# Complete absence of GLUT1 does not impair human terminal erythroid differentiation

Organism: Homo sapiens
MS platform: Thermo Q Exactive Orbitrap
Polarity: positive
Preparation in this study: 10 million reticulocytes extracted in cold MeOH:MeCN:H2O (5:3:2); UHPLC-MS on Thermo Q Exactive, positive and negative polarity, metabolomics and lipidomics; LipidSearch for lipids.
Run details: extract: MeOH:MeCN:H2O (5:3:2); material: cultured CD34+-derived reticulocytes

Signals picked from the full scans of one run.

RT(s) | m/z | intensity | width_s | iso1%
187 | 746.5672 | 8.2e3 | 9 | -
187 | 580.5293 | 8.2e3 | 7 | -
187 | 855.7394 | 8.0e3 | 8 | -
187 | 775.6376 | 7.5e3 | 5 | -
187 | 814.5523 | 7.4e3 | 8 | -
187 | 796.5407 | 7.3e3 | 4 | -
187 | 815.7059 | 7.1e3 | 4 | -
187 | 793.5551 | 6.9e3 | 9 | -
187 | 267.0584 | 6.8e3 | 9 | -
187 | 497.3808 | 6.7e3 | 6 | -
187 | 854.5488 | 6.7e3 | 8 | -
187 | 118.0653 | 6.2e3 | 7 | -
188 | 907.7706 | 3.1e4 | 8 | 62
188 | 339.2864 | 2.0e4 | 2 | -
188 | 492.3229 | 1.5e4 | 9 | -
188 | 838.6303 | 1.1e4 | 7 | 48
188 | 882.4904 | 1.0e4 | 8 | 63
188 | 799.5408 | 9.4e3 | 10 | 70
188 | 834.6520 | 8.7e3 | 7 | 79
188 | 838.5570 | 8.2e3 | 9 | -
188 | 807.6319 | 7.8e3 | 9 | -
188 | 824.5389 | 7.7e3 | 10 | -
188 | 471.2357 | 7.5e3 | 4 | -
188 | 487.3597 | 7.4e3 | 12 | -
188 | 433.2976 | 7.3e3 | 14 | -
188 | 597.4117 | 7.2e3 | 3 | -
188 | 905.5800 | 7.2e3 | 7 | -
188 | 830.5512 | 6.9e3 | 10 | -
188 | 658.4387 | 6.3e3 | 6 | -
188 | 441.3332 | 1.2e5 | 4 | 27
188 | 270.2786 | 3.1e4 | 3 | -
188 | 586.5159 | 2.9e4 | 5 | 43
188 | 419.3512 | 2.2e4 | 3 | -
188 | 228.1955 | 7.4e3 | 8 | -
189 | 572.5003 | 1.1e4 | 5 | -
189 | 813.5464 | 1.8e4 | 9 | -
189 | 457.3280 | 1.5e4 | 4 | -
189 | 718.6383 | 8.5e3 | 10 | -
189 | 852.5326 | 6.6e3 | 8 | -
189 | 295.0897 | 6.5e3 | 4 | -
189 | 563.4065 | 6.5e3 | 3 | -
189 | 141.0714 | 6.3e3 | 7 | -
190 | 81.0454 | 2.1e5 | 2 | -
190 | 298.3100 | 4.4e4 | 2 | -
190 | 579.4252 | 1.2e4 | 2 | -
190 | 675.5146 | 9.2e3 | 14 | -
190 | 381.2969 | 2.9e5 | 2 | 26
190 | 551.4063 | 1.9e4 | 9 | 50
190 | 365.3020 | 1.6e4 | 2 | -
190 | 557.4125 | 1.4e4 | 3 | -
190 | 466.4099 | 9.5e3 | 2 | -
191 | 256.2630 | 4.6e4 | 3 | -
191 | 422.3829 | 9.8e3 | 3 | -
191 | 653.3321 | 9.7e3 | 2 | -
191 | 535.3994 | 2.7e4 | 3 | -
191 | 703.2125 | 8.9e3 | 29 | -
192 | 385.3461 | 1.3e4 | 2 | -
192 | 378.3573 | 9.9e3 | 3 | -
192 | 383.3129 | 6.5e3 | 2 | -
193 | 383.3301 | 2.8e4 | 5 | 26
193 | 955.5887 | 2.0e4 | 3 | 68
193 | 513.3869 | 2.0e4 | 3 | 59
193 | 902.8146 | 6.8e3 | 5 | -
193 | 520.3545 | 1.3e4 | 6 | -
193 | 603.5094 | 8.5e3 | 5 | -
194 | 371.1621 | 3.3e4 | 16 | -
194 | 491.3732 | 2.6e4 | 2 | 46
194 | 431.3512 | 1.2e4 | 6 | -
194 | 421.3783 | 1.1e4 | 9 | -
194 | 453.3331 | 8.4e3 | 4 | -
194 | 812.5093 | 7.8e3 | 7 | -
194 | 570.4563 | 7.4e3 | 8 | -
194 | 752.5544 | 7.0e3 | 15 | -
194 | 461.3710 | 7.6e3 | 6 | -
195 | 284.2943 | 6.5e4 | 4 | 18
195 | 469.3609 | 1.3e4 | 3 | -
195 | 532.4693 | 1.9e4 | 5 | 38
195 | 510.4875 | 1.5e4 | 5 | -
195 | 326.8762 | 8.6e3 | 18 | -
195 | 492.4765 | 7.4e3 | 4 | -
195 | 372.1656 | 6.4e3 | 8 | -
196 | 310.3098 | 5.0e4 | 3 | 27
196 | 781.1862 | 1.6e4 | 4 | 68
196 | 106.9509 | 7.5e3 | 17 | -
197 | 776.2306 | 9.6e4 | 4 | 65
197 | 804.2620 | 1.8e4 | 5 | 63
198 | 256.2630 | 1.4e5 | 3 | 16
199 | 72.0690 | 3.2e5 | 4 | 4
199 | 123.0792 | 1.7e5 | 4 | -
199 | 163.0976 | 1.6e5 | 5 | -
199 | 68.0503 | 5.5e4 | 5 | -
199 | 96.0561 | 5.1e4 | 7 | -
199 | 112.0508 | 2.8e4 | 4 | -
199 | 810.4985 | 2.2e4 | 21 | 52
199 | 94.0531 | 1.6e4 | 24 | -
199 | 79.0298 | 1.5e4 | 8 | -
199 | 97.0639 | 1.1e4 | 24 | -
199 | 114.0665 | 1.1e4 | 32 | -
199 | 176.1056 | 1.0e4 | 24 | -
199 | 526.2872 | 7.7e3 | 7 | -
199 | 142.0610 | 6.6e3 | 3 | -
199 | 147.9773 | 6.4e3 | 36 | -
199 | 87.0559 | 1.7e4 | 22 | -
199 | 84.0563 | 1.5e4 | 5 | -
199 | 115.0504 | 1.2e4 | 3 | -
199 | 255.0583 | 1.2e4 | 33 | -
199 | 75.0560 | 1.1e4 | 5 | -
199 | 252.8759 | 8.4e3 | 17 | -
199 | 352.8969 | 8.3e3 | 17 | -
199 | 156.0766 | 7.8e3 | 17 | -
199 | 79.0424 | 7.7e3 | 7 | -
199 | 559.1305 | 7.3e3 | 10 | -
199 | 90.0556 | 7.1e3 | 13 | -
200 | 140.0816 | 2.7e5 | 5 | 7
200 | 90.9772 | 2.6e5 | 12 | -
200 | 113.0712 | 2.5e5 | 13 | -
200 | 111.0919 | 2.0e5 | 4 | 8
200 | 126.1026 | 1.8e5 | 4 | 6
200 | 74.0972 | 1.8e5 | 51 | -
200 | 112.0872 | 1.7e5 | 4 | 6
200 | 122.0714 | 1.6e5 | 5 | 6
200 | 87.0923 | 1.2e5 | 4 | -
200 | 110.0716 | 9.3e4 | 4 | -
200 | 136.0868 | 9.1e4 | 5 | 9
200 | 153.1133 | 8.7e4 | 4 | -
200 | 128.1182 | 6.8e4 | 4 | -
200 | 109.0763 | 5.0e4 | 6 | -
200 | 138.1024 | 4.9e4 | 4 | -
200 | 151.0977 | 4.9e4 | 4 | -
200 | 70.0659 | 4.6e4 | 6 | -
200 | 113.1076 | 4.3e4 | 25 | -
200 | 167.1289 | 3.8e4 | 3 | -
200 | 482.3233 | 3.8e4 | 12 | 27
200 | 71.0612 | 3.5e4 | 8 | -
200 | 140.1180 | 3.5e4 | 3 | -
200 | 149.0820 | 3.5e4 | 4 | -
200 | 152.1180 | 3.1e4 | 3 | -
200 | 749.5295 | 2.6e4 | 19 | -
200 | 135.0664 | 2.4e4 | 5 | -
200 | 367.3352 | 2.3e4 | 5 | -
200 | 177.1132 | 2.1e4 | 4 | -
200 | 114.1028 | 1.9e4 | 4 | -
200 | 169.1445 | 1.8e4 | 3 | -
200 | 504.3050 | 1.8e4 | 14 | -
200 | 202.1086 | 1.7e4 | 4 | -
200 | 127.0866 | 1.6e4 | 30 | -
200 | 254.1566 | 1.6e4 | 51 | -
200 | 154.1336 | 1.4e4 | 3 | -
200 | 139.0977 | 1.4e4 | 24 | -
200 | 178.1085 | 1.3e4 | 24 | -
200 | 166.1337 | 1.1e4 | 22 | -
200 | 208.1554 | 1.1e4 | 23 | -
200 | 142.0974 | 1.1e4 | 7 | -
200 | 115.0868 | 1.0e4 | 5 | -
200 | 174.0898 | 9.6e3 | 14 | -
200 | 190.1084 | 9.5e3 | 19 | -
200 | 121.0762 | 9.5e3 | 4 | -
200 | 137.1072 | 9.3e3 | 29 | -
200 | 142.1338 | 9.2e3 | 17 | -
200 | 229.1364 | 8.7e3 | 69 | -
200 | 595.4316 | 8.7e3 | 4 | -
200 | 168.1130 | 7.9e3 | 5 | -
200 | 130.0975 | 7.9e3 | 5 | -
200 | 117.1025 | 7.8e3 | 30 | -
200 | 73.0768 | 7.4e3 | 6 | -
200 | 257.1355 | 7.2e3 | 12 | -
200 | 212.0527 | 6.8e3 | 27 | -
200 | 146.1175 | 6.5e3 | 12 | -
200 | 179.0925 | 2.9e5 | 4 | 8
200 | 213.1094 | 9.8e4 | 36 | -
200 | 724.5261 | 9.8e4 | 30 | -
200 | 137.0820 | 6.7e4 | 4 | -
200 | 746.5081 | 4.7e4 | 32 | -
200 | 155.1289 | 4.4e4 | 4 | -
200 | 152.0817 | 3.8e4 | 4 | -
200 | 150.1024 | 3.8e4 | 4 | -
200 | 125.1074 | 3.4e4 | 4 | -
200 | 121.0636 | 3.2e4 | 5 | -
200 | 107.0607 | 2.8e4 | 5 | -
200 | 108.0559 | 2.7e4 | 5 | -
200 | 123.0918 | 2.6e4 | 29 | -
200 | 194.1398 | 2.4e4 | 4 | -
200 | 125.0822 | 1.9e4 | 32 | -
200 | 192.1241 | 1.9e4 | 17 | -
200 | 768.4901 | 1.8e4 | 20 | 48
200 | 181.1445 | 1.5e4 | 6 | -
200 | 180.1241 | 1.5e4 | 15 | -
200 | 167.0925 | 1.4e4 | 4 | -
200 | 147.0664 | 1.4e4 | 19 | -
200 | 226.2162 | 1.2e4 | 91 | -
200 | 159.0664 | 1.1e4 | 20 | -
200 | 164.1181 | 1.1e4 | 16 | -
200 | 191.1279 | 1.1e4 | 24 | -
200 | 718.5279 | 1.0e4 | 25 | -
200 | 188.0927 | 9.9e3 | 21 | -
200 | 193.1082 | 9.8e3 | 19 | -
200 | 842.5227 | 9.7e3 | 26 | -
200 | 301.1404 | 7.4e3 | 21 | -
200 | 582.2063 | 6.7e3 | 10 | -
200 | 908.7734 | 6.3e3 | 4 | -
201 | 770.5079 | 2.4e4 | 27 | 46
201 | 809.6496 | 7.8e3 | 22 | -
201 | 564.3652 | 7.8e3 | 5 | -
201 | 609.3059 | 3.8e4 | 3 | 44
201 | 796.5794 | 6.3e3 | 4 | -
202 | 747.5114 | 2.3e4 | 31 | -
202 | 726.5327 | 1.1e4 | 13 | -
202 | 115.5739 | 9.5e3 | 20 | -
202 | 336.3254 | 2.6e4 | 3 | -
202 | 792.4898 | 1.1e4 | 16 | -
202 | 882.4892 | 7.5e3 | 7 | -
202 | 213.1461 | 7.3e3 | 27 | -
202 | 316.8475 | 7.3e3 | 18 | -
202 | 130.0863 | 6.6e3 | 20 | -
203 | 716.5211 | 7.5e4 | 33 | -
203 | 95.0609 | 6.6e4 | 8 | -
203 | 138.0661 | 4.2e4 | 20 | -
203 | 738.5034 | 3.8e4 | 29 | -
203 | 96.0687 | 3.8e4 | 3 | -
203 | 134.0712 | 3.0e4 | 9 | -
203 | 197.1031 | 2.0e4 | 19 | -
203 | 114.0746 | 1.6e4 | 33 | -
203 | 165.0770 | 1.5e4 | 25 | -
203 | 97.0401 | 9.3e3 | 24 | -
203 | 354.3180 | 8.1e3 | 26 | -
203 | 150.0661 | 7.9e3 | 26 | -
203 | 215.0888 | 7.0e3 | 33 | -
203 | 807.6337 | 6.3e3 | 6 | -
203 | 124.0507 | 5.2e4 | 20 | -
203 | 161.0820 | 4.5e4 | 18 | -
203 | 135.0790 | 3.7e4 | 11 | -
203 | 160.0742 | 2.2e4 | 15 | -
203 | 175.0980 | 2.1e4 | 14 | -
203 | 154.0973 | 1.9e4 | 10 | -
203 | 200.0929 | 1.9e4 | 3 | -
203 | 177.0769 | 1.5e4 | 3 | -
203 | 218.1034 | 1.2e4 | 25 | -
203 | 241.1406 | 1.1e4 | 37 | -
203 | 121.0762 | 8.8e3 | 22 | -
204 | 717.5245 | 3.1e4 | 30 | -
204 | 284.2943 | 1.7e4 | 3 | -
204 | 362.9257 | 7.4e3 | 17 | -
204 | 267.1563 | 7.4e3 | 36 | -
204 | 227.1250 | 7.1e3 | 33 | -
204 | 790.5644 | 6.4e3 | 6 | -
205 | 742.5365 | 5.8e4 | 31 | -
205 | 725.5294 | 4.6e4 | 29 | -
205 | 759.5704 | 7.8e3 | 8 | -
205 | 119.0898 | 7.1e3 | 21 | -
205 | 517.3491 | 6.7e3 | 2 | -
206 | 955.5885 | 2.2e4 | 3 | 69
206 | 568.4774 | 1.5e4 | 2 | -
206 | 127.1230 | 9.4e3 | 25 | -
206 | 193.1309 | 6.9e3 | 6 | -
206 | 72.0452 | 2.4e4 | 25 | -
206 | 950.6332 | 1.8e4 | 3 | -
206 | 84.0451 | 1.4e4 | 26 | -
206 | 82.0658 | 1.1e4 | 18 | -
206 | 106.0403 | 9.8e3 | 15 | -
206 | 153.0895 | 7.3e3 | 15 | -
206 | 133.0631 | 7.1e3 | 6 | -
206 | 641.4778 | 6.8e3 | 15 | -
206 | 139.0865 | 6.7e3 | 5 | -
207 | 101.1078 | 2.0e4 | 10 | -
207 | 752.5524 | 9.9e3 | 26 | -
207 | 712.4898 | 8.7e3 | 16 | -
207 | 380.3364 | 7.3e3 | 14 | -
207 | 780.5491 | 7.1e3 | 7 | -
207 | 385.3456 | 6.4e3 | 3 | -
207 | 742.5686 | 1.7e4 | 3 | -
207 | 787.5056 | 1.1e4 | 24 | -
207 | 524.4508 | 1.0e4 | 2 | -
207 | 775.5412 | 8.8e3 | 22 | -
207 | 796.5183 | 7.8e3 | 6 | -
208 | 298.3099 | 1.6e4 | 3 | -
208 | 132.1019 | 6.8e3 | 32 | -
208 | 344.0584 | 6.3e3 | 26 | -
208 | 480.4251 | 1.5e4 | 2 | -
208 | 698.5400 | 1.4e4 | 2 | -
208 | 421.3782 | 1.4e4 | 2 | -
208 | 385.1776 | 1.4e4 | 24 | -
208 | 496.3389 | 1.2e4 | 13 | -
208 | 578.3802 | 1.1e4 | 7 | -
208 | 105.0451 | 8.0e3 | 15 | -
208 | 769.5524 | 7.6e3 | 14 | -
208 | 79.0424 | 7.2e3 | 11 | -
209 | 97.0765 | 7.3e4 | 17 | -
209 | 120.0558 | 4.0e4 | 20 | -
209 | 139.0737 | 1.6e4 | 10 | -
209 | 129.0659 | 1.3e4 | 13 | -
209 | 206.0666 | 9.4e3 | 52 | -
209 | 101.0350 | 9.2e3 | 25 | -
209 | 436.3990 | 9.1e3 | 3 | -
209 | 100.0510 | 8.7e3 | 19 | -
209 | 102.0747 | 8.5e3 | 22 | -
209 | 196.8648 | 8.1e3 | 15 | -
209 | 537.5063 | 8.0e3 | 4 | -
209 | 74.0483 | 7.9e3 | 17 | -
209 | 100.0874 | 7.6e3 | 7 | -
209 | 171.1854 | 7.5e3 | 10 | -
209 | 73.0768 | 7.1e3 | 8 | -
209 | 93.0453 | 6.9e3 | 11 | -
209 | 88.0956 | 6.4e3 | 6 | -
209 | 98.0718 | 9.4e4 | 17 | -
209 | 74.0608 | 3.4e4 | 25 | -
209 | 72.0816 | 2.4e4 | 25 | -
209 | 164.1011 | 1.7e4 | 14 | -
209 | 76.0401 | 1.6e4 | 18 | -
209 | 111.0556 | 1.6e4 | 26 | -
209 | 103.0870 | 1.0e4 | 25 | -
209 | 150.0898 | 7.5e3 | 14 | -
209 | 130.0975 | 6.6e3 | 8 | -
210 | 123.0792 | 2.1e5 | 3 | -
210 | 82.0532 | 1.4e5 | 4 | -
210 | 654.5139 | 1.1e4 | 3 | -
210 | 196.1555 | 9.9e3 | 11 | -
210 | 536.5031 | 1.9e4 | 6 | -
210 | 312.3256 | 1.9e4 | 3 | -
211 | 484.3991 | 3.6e4 | 3 | -
211 | 461.3232 | 3.5e4 | 3 | -
211 | 456.3677 | 3.2e4 | 3 | -
211 | 558.4850 | 3.1e4 | 6 | 31
211 | 439.3413 | 2.2e4 | 3 | -
211 | 675.5157 | 1.7e4 | 5 | 43
211 | 397.3260 | 8.1e3 | 3 | -
211 | 703.2134 | 7.1e3 | 7 | -
211 | 518.4926 | 7.0e3 | 4 | -
211 | 518.3213 | 6.7e3 | 7 | -
211 | 796.5177 | 6.6e3 | 10 | -
211 | 610.4884 | 9.8e3 | 2 | -
211 | 615.2957 | 7.5e3 | 2 | -
212 | 233.1145 | 1.9e4 | 37 | -
212 | 383.3302 | 9.1e3 | 5 | -
212 | 117.0661 | 1.3e4 | 25 | -
212 | 834.2177 | 1.2e4 | 10 | 84
212 | 82.0424 | 6.3e3 | 12 | -
214 | 522.4356 | 1.0e4 | 3 | -
214 | 527.3911 | 1.6e4 | 3 | -
214 | 196.8649 | 7.9e3 | 6 | -
215 | 483.3648 | 2.4e4 | 3 | -
215 | 774.5367 | 1.8e4 | 24 | -
215 | 478.4095 | 1.6e4 | 3 | -
215 | 140.9034 | 1.3e4 | 9 | -
215 | 387.3250 | 2.1e4 | 3 | -
215 | 113.1328 | 1.4e4 | 3 | -
215 | 98.9192 | 8.4e3 | 27 | -
216 | 429.2396 | 1.2e5 | 3 | 26
216 | 803.5416 | 1.2e5 | 3 | 47
216 | 279.1586 | 7.2e4 | 3 | 20
216 | 463.3311 | 2.7e4 | 5 | 28
216 | 439.3384 | 2.5e4 | 2 | -
216 | 167.0337 | 2.2e4 | 3 | -
216 | 531.3896 | 2.2e4 | 3 | -
216 | 71.0864 | 2.0e4 | 3 | -
216 | 434.3835 | 1.2e4 | 3 | -
216 | 401.3407 | 1.1e4 | 4 | -
216 | 481.2528 | 1.0e4 | 2 | -
216 | 301.1405 | 7.5e3 | 14 | -
217 | 553.2800 | 6.0e4 | 3 | 43
217 | 439.2510 | 2.5e4 | 3 | -
217 | 409.2710 | 9.7e3 | 3 | -
217 | 146.1175 | 6.4e3 | 15 | -
217 | 393.2971 | 1.8e5 | 3 | 25
217 | 371.3151 | 1.1e5 | 3 | 23
217 | 473.3175 | 3.9e4 | 3 | 30
217 | 416.3728 | 3.8e4 | 3 | -
217 | 518.3751 | 2.2e4 | 3 | -
217 | 388.3414 | 1.6e4 | 4 | -
217 | 597.4117 | 7.9e3 | 2 | -
217 | 198.8619 | 7.0e3 | 23 | -
218 | 72.0690 | 2.1e5 | 17 | 4
218 | 495.2991 | 1.9e4 | 3 | -
218 | 312.3257 | 8.3e3 | 2 | -
218 | 106.9509 | 7.3e3 | 7 | -
219 | 764.5197 | 5.0e4 | 27 | -
219 | 138.9063 | 1.6e4 | 32 | -
219 | 429.3181 | 7.2e3 | 8 | -
219 | 139.0501 | 6.4e3 | 5 | -
219 | 850.2495 | 3.9e4 | 5 | 85
219 | 786.5021 | 2.4e4 | 26 | -
219 | 855.2042 | 8.0e3 | 4 | 82
219 | 878.2809 | 6.6e3 | 3 | -
220 | 471.3437 | 2.2e4 | 3 | -
220 | 739.5066 | 2.0e4 | 28 | -
220 | 840.5696 | 8.0e3 | 22 | -
220 | 819.6016 | 7.3e3 | 4 | -
220 | 866.5390 | 7.3e3 | 7 | -
220 | 835.5989 | 6.9e3 | 3 | -
220 | 785.4884 | 6.6e3 | 8 | -
220 | 380.3366 | 6.4e3 | 7 | -
220 | 559.4825 | 7.9e4 | 3 | 41
220 | 581.4643 | 7.7e4 | 3 | 38
220 | 449.3617 | 3.1e4 | 3 | -
220 | 383.3302 | 2.7e4 | 4 | -
220 | 765.5232 | 2.4e4 | 26 | -
220 | 604.5403 | 1.8e4 | 3 | -
220 | 856.5731 | 9.9e3 | 3 | -
221 | 641.4775 | 1.8e4 | 4 | 51
221 | 145.1010 | 1.0e4 | 3 | -
221 | 665.5681 | 8.2e3 | 3 | -
